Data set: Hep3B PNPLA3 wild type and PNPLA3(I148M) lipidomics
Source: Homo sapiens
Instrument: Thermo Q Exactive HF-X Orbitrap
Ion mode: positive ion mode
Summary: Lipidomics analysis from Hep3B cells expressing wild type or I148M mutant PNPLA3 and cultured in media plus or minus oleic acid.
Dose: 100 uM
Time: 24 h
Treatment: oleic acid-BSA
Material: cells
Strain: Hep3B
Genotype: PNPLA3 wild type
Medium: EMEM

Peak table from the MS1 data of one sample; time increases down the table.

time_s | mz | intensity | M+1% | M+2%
1270 | 226.4546 | 2.4e6 | - | -
1270 | 658.5086 | 1.4e6 | - | -
1271 | 226.2035 | 3.9e6 | - | -
1271 | 913.8617 | 3.8e6 | - | -
1272 | 1771.5720 | 6.7e6 | 50 | -
1273 | 872.2379 | 3.0e6 | - | -
1273 | 219.7063 | 2.9e6 | - | -
1273 | 219.9509 | 2.0e6 | - | -
1274 | 871.2461 | 5.7e6 | - | -
1274 | 1744.5516 | 5.2e6 | 134 | 73
1274 | 886.4864 | 5.0e6 | 61 | -
1274 | 219.6997 | 3.3e6 | - | -
1274 | 1007.8852 | 2.0e6 | - | -
1274 | 219.9568 | 1.6e6 | - | -
1275 | 899.7439 | 5.2e6 | - | -
1275 | 1719.5427 | 4.7e6 | - | -
1276 | 1475.3694 | 2.1e6 | - | -
1276 | 213.1962 | 1.7e6 | - | -
1276 | 853.2535 | 1.5e6 | - | -
1277 | 873.7306 | 6.3e6 | 59 | -
1277 | 1501.3850 | 3.6e6 | 135 | 75
1277 | 666.6574 | 2.4e6 | - | -
1277 | 981.8645 | 2.3e6 | - | -
1277 | 846.5578 | 1.9e6 | - | -
1277 | 1753.6137 | 1.7e6 | 141 | -
1278 | 683.6076 | 4.7e6 | - | -
1278 | 1315.2022 | 4.6e6 | 104 | 41
1278 | 935.8019 | 4.1e6 | 58 | -
1278 | 860.1242 | 3.6e6 | - | -
1278 | 702.6504 | 2.6e6 | - | -
1278 | 994.8792 | 2.5e6 | - | -
1278 | 1013.8482 | 2.0e6 | 82 | -
1278 | 1845.6709 | 1.5e6 | - | -
1278 | 640.6033 | 1.0e6 | - | -
1278 | 951.7752 | 1.0e6 | - | -
1278 | 665.5976 | 4.2e6 | - | -
1278 | 1237.1561 | 3.0e6 | 80 | -
1278 | 1860.7282 | 2.8e6 | - | -
1278 | 671.5739 | 2.6e6 | 52 | -
1278 | 257.2258 | 1.3e6 | - | -
1278 | 1005.8575 | 1.2e6 | - | -
1278 | 708.6082 | 9.8e5 | - | -
1278 | 1268.1299 | 9.5e5 | - | -
1278 | 452.3941 | 8.3e5 | - | -
1278 | 1779.6317 | 8.1e5 | - | -
1278 | 644.4932 | 6.9e5 | - | -
1279 | 1289.1888 | 4.4e6 | 120 | 61
1279 | 1807.6918 | 4.3e6 | 142 | -
1279 | 1341.2189 | 2.3e6 | 77 | 42
1279 | 614.5867 | 2.2e6 | - | -
1279 | 697.5889 | 1.7e6 | 52 | -
1279 | 680.4799 | 1.3e6 | - | -
1279 | 243.2106 | 1.3e6 | - | -
1279 | 726.6904 | 1.1e6 | - | -
1279 | 537.5349 | 7.9e5 | - | -
1279 | 1004.8112 | 6.4e5 | - | -
1280 | 902.8169 | 3.4e6 | - | -
1280 | 916.8323 | 3.4e6 | 67 | -
1280 | 968.8651 | 2.8e6 | 60 | -
1280 | 383.3667 | 2.3e6 | - | -
1280 | 391.2837 | 1.2e6 | - | -
1280 | 367.3354 | 1.1e6 | - | -
1280 | 287.2729 | 9.6e5 | - | -
1280 | 1885.7287 | 9.4e5 | 107 | -
1280 | 504.0407 | 8.2e5 | - | -
1280 | 1806.6527 | 6.2e5 | - | -
1281 | 971.8808 | 6.1e6 | - | -
1281 | 949.8181 | 5.3e6 | 74 | 27
1281 | 987.8328 | 2.9e6 | 65 | 28
1281 | 961.8167 | 2.5e6 | 52 | 19
1281 | 1000.8905 | 1.9e6 | 76 | 44
1281 | 645.5810 | 1.8e6 | 48 | -
1281 | 965.7938 | 1.7e6 | 59 | -
1281 | 352.2454 | 8.3e5 | - | -
1281 | 637.6230 | 6.6e5 | - | -
1281 | 403.2321 | 5.1e5 | - | -
1282 | 745.6557 | 6.6e6 | 48 | -
1282 | 871.7726 | 1.9e6 | - | -
1282 | 383.3302 | 1.0e6 | - | -
1282 | 732.5491 | 8.8e5 | - | -
1282 | 1846.6801 | 8.1e5 | - | -
1282 | 875.7885 | 7.9e5 | - | -
1282 | 848.7696 | 7.9e5 | - | -
1282 | 955.8510 | 7.4e5 | - | -
1282 | 1003.8086 | 7.3e5 | - | -
1282 | 1567.4314 | 5.4e5 | 130 | -
1282 | 977.7926 | 5.0e5 | - | -
1283 | 723.6013 | 5.8e6 | 45 | -
1283 | 974.8734 | 5.8e6 | 62 | 22
1283 | 939.7772 | 4.5e6 | 66 | 29
1283 | 890.8168 | 4.3e6 | 62 | -
1283 | 876.8012 | 3.3e6 | 62 | -
1283 | 760.5830 | 1.2e6 | 48 | -
1283 | 1367.2336 | 1.1e6 | 127 | -
1283 | 1027.9114 | 9.5e5 | 84 | 31
1283 | 928.0581 | 9.2e5 | - | -
1283 | 911.7503 | 8.6e5 | - | -
1283 | 723.5101 | 8.3e5 | - | -
1283 | 1394.2507 | 7.8e5 | - | -
1283 | 681.5937 | 7.3e5 | - | -
